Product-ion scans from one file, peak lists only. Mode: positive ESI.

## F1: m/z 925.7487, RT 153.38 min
x = [46.0655, 212.9726, 351.2332, 577.5156, 627.5218, 653.5366, 794.0334, 909.8015]
h = [100, 3, 5, 3, 3, 3, 3, 4]

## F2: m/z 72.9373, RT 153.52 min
x = [43.0173, 43.2362, 45.0339, 46.0657, 55.0536, 55.9348, 55.9562, 72.9372]
h = [2, 3, 13, 18, 8, 100, 10, 75]

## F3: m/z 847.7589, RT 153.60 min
x = [57.0701, 69.0703, 237.2194, 245.2286, 263.2368, 264.2406, 285.2397, 313.2738, 547.4717, 548.4739, 549.4864, 550.4901, 551.4905, 573.4855, 574.4895, 575.4984, 576.5060, 577.5050, 601.5162, 602.5222, 603.5263, 830.7296, 847.7567]
h = [2, 3, 2, 3, 7, 4, 2, 3, 28, 45, 57, 100, 8, 23, 56, 19, 46, 4, 22, 51, 4, 13, 84]

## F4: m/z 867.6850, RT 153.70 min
x = [226.9509, 732.4919, 853.4410, 867.6826]
h = [1, 1, 1, 100]

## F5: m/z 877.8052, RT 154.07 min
x = [46.0653, 81.0700, 85.0648, 110.1017, 153.1285, 248.2412, 313.2686, 550.4846, 577.5164, 578.5209, 579.5297, 603.5347, 604.5365, 605.5526, 606.5523, 809.5790, 860.7841, 877.8046]
h = [11, 3, 2, 2, 3, 2, 3, 2, 40, 100, 8, 22, 46, 5, 3, 3, 5, 45]

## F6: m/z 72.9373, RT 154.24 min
x = [41.0386, 44.0504, 44.9968, 45.0339, 45.0516, 45.0755, 55.9346, 72.9374]
h = [18, 83, 20, 100, 39, 2, 43, 85]

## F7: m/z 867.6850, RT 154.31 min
x = [90.9756, 158.9610, 226.9495, 227.1812, 380.9826, 519.0315, 595.8623, 672.9668, 731.9764, 803.7716, 804.5298, 862.7728, 867.6839]
h = [1, 1, 1, 1, 1, 1, 1, 1, 1, 1, 1, 1, 100]

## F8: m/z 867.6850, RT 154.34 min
x = [46.0659, 215.8515, 362.9246, 608.5533, 664.7926, 782.4732, 867.6818]
h = [3, 1, 1, 1, 1, 1, 100]

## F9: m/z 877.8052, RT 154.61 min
x = [46.0641, 57.0710, 97.1012, 100.1106, 109.1029, 135.1152, 153.1283, 266.2528, 339.2840, 552.5114, 575.5029, 576.5009, 577.5181, 578.5228, 579.5305, 580.4030, 580.5316, 603.5343, 604.5359, 604.7570, 605.5444, 606.5494, 860.7586, 877.8043]
h = [2, 4, 3, 2, 3, 6, 3, 4, 2, 2, 16, 9, 54, 100, 20, 2, 3, 28, 57, 3, 12, 3, 2, 61]

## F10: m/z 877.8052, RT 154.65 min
x = [95.0837, 109.1026, 111.1148, 123.1153, 226.9449, 240.2389, 248.2436, 313.2657, 430.9038, 522.9551, 575.5013, 576.5055, 577.5157, 578.5201, 579.5325, 603.5350, 604.3041, 604.5325, 605.5475, 618.6249, 753.3589, 766.9776, 809.5802, 838.3651, 877.7994]
h = [3, 5, 2, 6, 4, 6, 5, 4, 3, 3, 6, 3, 63, 100, 21, 14, 2, 58, 11, 3, 2, 3, 2, 3, 53]

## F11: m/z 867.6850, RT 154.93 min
x = [101.0627, 193.0900, 226.9544, 435.9381, 567.5309, 595.8276, 598.4190, 645.8397, 686.5677, 806.2551, 867.6821]
h = [3, 1, 1, 1, 2, 2, 1, 2, 2, 5, 100]

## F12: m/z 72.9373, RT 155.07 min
x = [41.0135, 42.0329, 43.0354, 44.0131, 44.9970, 45.0340, 45.2424, 55.9345, 58.0425, 72.9373]
h = [16, 10, 13, 18, 7, 77, 2, 63, 27, 100]

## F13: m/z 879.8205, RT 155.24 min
x = [69.0708, 101.1152, 123.1154, 222.7793, 233.1891, 248.2385, 265.2513, 266.2573, 313.2717, 451.3529, 472.8992, 539.8669, 551.5034, 552.5030, 577.5157, 578.4284, 578.5197, 579.5286, 580.4326, 580.5405, 580.6378, 581.9555, 582.0303, 604.5439, 605.5511, 606.4544, 606.5537, 607.5505, 607.8013, 608.8778, 676.8602, 676.8998, 765.6088, 843.0481, 879.8184]
h = [8, 5, 5, 3, 2, 4, 5, 5, 11, 6, 3, 3, 8, 6, 38, 2, 99, 41, 5, 57, 2, 4, 4, 3, 43, 4, 100, 8, 5, 7, 2, 2, 4, 2, 59]

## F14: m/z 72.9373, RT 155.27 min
x = [43.0178, 44.0492, 44.9983, 45.0333, 45.0527, 55.9347, 56.0823, 72.9376]
h = [6, 21, 7, 71, 20, 47, 3, 100]

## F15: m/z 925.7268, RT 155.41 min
x = [46.0663, 226.9437, 227.9530, 271.2380, 351.1977, 368.9807, 508.8525, 530.8628, 538.4133, 597.5869, 599.4937, 621.4880, 622.4748, 670.5055, 690.7224, 721.7986, 893.4974, 913.9054, 924.2014, 925.7231]
h = [10, 1, 1, 1, 1, 1, 2, 1, 1, 2, 2, 2, 1, 1, 1, 1, 1, 1, 1, 100]

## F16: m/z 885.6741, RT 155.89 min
x = [83.0860, 142.1369, 283.0190, 548.1572, 585.4774, 588.5004, 599.4926, 600.4971, 601.5048, 628.5215, 685.1346, 771.1157, 817.2879, 852.6761, 880.3571, 885.6708]
h = [1, 1, 1, 1, 1, 2, 1, 1, 2, 1, 1, 1, 1, 1, 1, 100]

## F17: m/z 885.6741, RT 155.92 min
x = [266.2547, 339.2836, 588.4998, 590.5060, 601.5120, 603.5098, 606.3581, 606.5484, 626.5171, 629.5333, 739.4789, 826.3102, 883.2935, 885.6718]
h = [1, 1, 1, 1, 1, 1, 1, 1, 1, 1, 1, 1, 1, 100]

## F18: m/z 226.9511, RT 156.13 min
x = [44.0568, 57.0341, 73.0372, 90.9767, 99.0447, 106.9969, 135.8668, 137.1090, 158.9608, 167.0145, 185.1064, 197.0306]
h = [8, 6, 5, 100, 9, 7, 9, 5, 7, 16, 4, 4]

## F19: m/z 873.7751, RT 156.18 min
x = [46.0660, 58.0731, 69.0699, 83.0855, 123.1170, 149.1327, 158.9631, 165.1265, 216.1817, 219.2118, 245.2197, 263.2339, 265.2515, 266.2556, 311.2615, 320.2599, 337.2702, 338.2739, 339.2871, 506.4194, 573.4854, 574.4921, 575.4998, 576.5074, 577.5029, 600.5037, 601.5162, 601.8115, 602.5211, 603.5231, 692.7709, 838.7402, 856.7438, 856.9221, 857.7500, 873.7723]
h = [14, 2, 3, 3, 4, 3, 2, 5, 2, 2, 3, 11, 4, 2, 2, 2, 6, 2, 6, 3, 27, 67, 50, 67, 8, 2, 26, 2, 83, 11, 2, 4, 15, 2, 4, 100]

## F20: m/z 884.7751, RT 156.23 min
x = [95.0855, 240.2318, 247.1970, 587.4902, 589.5188, 597.4800, 599.5052, 628.5178, 852.6772, 867.7392, 868.7172, 884.7742]
h = [1, 1, 1, 1, 1, 1, 1, 1, 1, 1, 1, 100]

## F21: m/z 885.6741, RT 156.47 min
x = [129.0517, 885.6725]
h = [1, 100]

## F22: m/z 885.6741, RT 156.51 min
x = [868.7471, 885.6722]
h = [1, 100]

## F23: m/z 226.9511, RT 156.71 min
x = [82.0724, 90.9767, 98.9834, 123.0788, 124.1132, 137.0096, 145.0656, 194.1881, 197.0251]
h = [9, 100, 5, 8, 6, 11, 4, 3, 11]

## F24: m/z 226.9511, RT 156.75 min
x = [43.0555, 64.9752, 69.0682, 73.0399, 83.0840, 90.9760, 137.0070, 138.9853, 139.8587, 142.0789, 167.0181, 197.0230]
h = [14, 4, 3, 10, 16, 100, 9, 5, 4, 11, 35, 6]

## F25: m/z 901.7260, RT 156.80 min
x = [46.0654, 47.0695, 597.4854, 603.5306, 645.4825, 901.7231]
h = [11, 1, 1, 1, 1, 100]

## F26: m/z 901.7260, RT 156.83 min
x = [46.0654, 47.0694, 597.4829, 603.5385, 621.4825, 645.4839, 901.7235]
h = [12, 1, 1, 1, 1, 1, 100]

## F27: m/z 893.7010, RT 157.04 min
x = [46.0639, 202.9600, 278.8944, 475.8594, 509.8895, 550.8410, 561.4821, 575.4928, 579.5325, 623.1796, 893.6982]
h = [1, 1, 1, 1, 1, 1, 3, 1, 1, 1, 100]

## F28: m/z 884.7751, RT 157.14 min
x = [55.0531, 81.0687, 109.1041, 133.1030, 165.1623, 226.9532, 243.2096, 288.9232, 455.3705, 566.5595, 578.4691, 580.5316, 589.5223, 598.4803, 601.4946, 603.5161, 627.5325, 628.5226, 680.9239, 790.4503, 817.0173, 828.8285, 834.6885, 867.7445, 868.5328, 868.7473, 884.7738]
h = [2, 2, 1, 1, 1, 1, 2, 1, 1, 1, 1, 1, 1, 1, 1, 1, 2, 1, 1, 1, 1, 1, 1, 1, 1, 1, 100]

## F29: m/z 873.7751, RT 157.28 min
x = [81.0701, 95.0860, 263.2351, 264.2395, 339.2844, 573.4855, 574.4894, 575.5024, 576.5053, 577.5108, 578.5179, 599.5043, 600.5058, 601.5140, 602.5215, 838.7304, 856.7473, 857.7534, 873.7715]
h = [2, 4, 6, 3, 2, 10, 19, 49, 100, 7, 2, 23, 50, 14, 24, 3, 30, 2, 90]

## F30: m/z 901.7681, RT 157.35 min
x = [46.0656, 47.0680, 603.5330]
h = [100, 2, 9]

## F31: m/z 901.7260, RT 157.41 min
x = [46.0655, 47.0688, 603.5358, 901.7243]
h = [100, 7, 6, 83]

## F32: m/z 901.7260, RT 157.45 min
x = [46.0655, 47.0687, 603.5328, 901.7241]
h = [100, 4, 6, 74]

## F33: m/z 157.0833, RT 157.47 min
x = [40.9873, 52.9482, 52.9731, 55.0533, 57.0691, 58.0630, 83.9308, 96.9360, 96.9725, 100.9410, 121.0988, 129.0640, 142.0765]
h = [34, 100, 4, 23, 46, 10, 44, 98, 3, 57, 17, 12, 16]

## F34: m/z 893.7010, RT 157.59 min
x = [853.0308, 893.6998]
h = [1, 100]

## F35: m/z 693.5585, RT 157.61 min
x = [109.1000, 137.1307, 161.1325, 175.1455, 193.1967, 200.9530, 249.2532, 325.2135, 326.2142, 352.8890, 421.8165, 625.0492, 649.1241, 693.5574]
h = [1, 1, 1, 1, 1, 1, 1, 12, 1, 1, 2, 1, 1, 100]

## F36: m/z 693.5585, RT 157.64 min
x = [95.0850, 161.1338, 259.2396, 325.2115, 326.1943, 421.8473, 465.3066, 472.9097, 598.1953, 663.4434, 693.5574]
h = [1, 1, 1, 11, 1, 1, 1, 1, 1, 1, 100]

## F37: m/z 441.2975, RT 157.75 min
x = [64.9761, 90.9770, 123.0420, 147.0001, 157.0833, 158.9627, 217.1930, 226.9483, 236.9244, 278.8157, 290.7780, 299.1431, 318.7863, 319.7952, 320.7956, 324.8294, 340.0562, 367.7816, 368.3967, 407.2252, 411.2622, 441.2962]
h = [2, 16, 1, 2, 2, 3, 1, 2, 2, 3, 2, 1, 2, 2, 2, 1, 4, 3, 1, 1, 3, 100]

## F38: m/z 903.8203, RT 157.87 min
x = [46.0657, 47.0689, 60.0573, 111.1182, 121.0990, 149.1285, 265.2453, 339.2858, 507.2971, 560.8090, 603.5353, 604.5347, 605.5431, 605.8102, 608.0409, 627.5464, 646.4767, 716.4192, 886.7889, 903.8206]
h = [36, 12, 3, 2, 2, 3, 3, 3, 2, 2, 50, 100, 14, 5, 2, 4, 2, 4, 5, 65]

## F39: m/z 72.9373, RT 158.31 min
x = [41.0382, 42.0327, 43.0534, 44.0503, 45.0338, 55.0537, 55.9346, 56.0495, 57.0561, 71.0679, 72.9374]
h = [24, 3, 4, 24, 52, 11, 35, 8, 12, 3, 100]

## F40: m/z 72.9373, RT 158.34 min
x = [41.0377, 43.0176, 44.0493, 44.1534, 45.0335, 55.9337, 72.9376]
h = [3, 17, 13, 3, 62, 55, 100]

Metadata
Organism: Homo sapiens
MS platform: 6545 Q-TOF LC/MS
Data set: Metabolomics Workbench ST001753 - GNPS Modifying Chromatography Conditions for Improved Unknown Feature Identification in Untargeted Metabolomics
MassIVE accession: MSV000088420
